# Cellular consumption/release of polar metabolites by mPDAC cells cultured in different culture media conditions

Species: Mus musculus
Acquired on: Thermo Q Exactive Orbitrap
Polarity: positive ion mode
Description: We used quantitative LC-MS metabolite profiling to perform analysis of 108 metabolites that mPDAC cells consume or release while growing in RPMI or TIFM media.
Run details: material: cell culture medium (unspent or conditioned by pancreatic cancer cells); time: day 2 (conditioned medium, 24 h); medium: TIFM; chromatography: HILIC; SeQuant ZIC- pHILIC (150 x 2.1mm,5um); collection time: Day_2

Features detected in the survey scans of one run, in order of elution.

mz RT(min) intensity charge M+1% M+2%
637.985 10.35 6.6e5 - - -
120.102 10.35 4.8e5 - - -
86.097 10.35 4.3e5 - - -
115.982 10.35 3.9e5 - - -
138.037 10.35 2.8e5 - - -
159.493 10.37 8.6e5 - - -
153.070 10.37 7.2e5 - - -
125.071 10.37 4.7e5 - - -
159.433 10.37 4.4e5 - - -
184.731 10.37 3.7e5 - - -
271.361 10.37 3.5e5 - - -
94.785 10.37 3.1e5 - - -
155.739 10.37 3.1e5 - - -
506.435 10.37 3.0e5 - - -
119.329 10.37 2.9e5 - - -
109.809 10.37 2.9e5 - - -
152.946 10.37 2.8e5 - - -
85.261 10.37 2.7e5 - - -
150.225 10.37 2.6e5 - - -
81.562 10.37 2.5e5 - - -
130.864 10.37 2.4e5 - - -
263.051 10.39 9.4e5 - - -
335.008 10.39 6.0e5 - - -
131.034 10.39 5.4e5 - - -
553.798 10.39 5.4e5 - - -
86.097 10.39 5.3e5 - - -
353.109 10.39 4.7e5 - - -
159.551 10.39 4.5e5 - - -
427.107 10.39 4.4e5 - - -
294.449 10.39 3.9e5 - - -
264.963 10.39 3.8e5 - - -
148.071 10.39 3.6e5 - - -
71.073 10.39 3.4e5 - - -
232.649 10.39 3.3e5 - - -
128.709 10.39 3.3e5 - - -
384.586 10.39 3.3e5 - - -
287.221 10.39 3.0e5 - - -
82.647 10.39 2.8e5 - - -
108.151 10.39 2.7e5 - - -
98.002 10.39 2.6e5 - - -
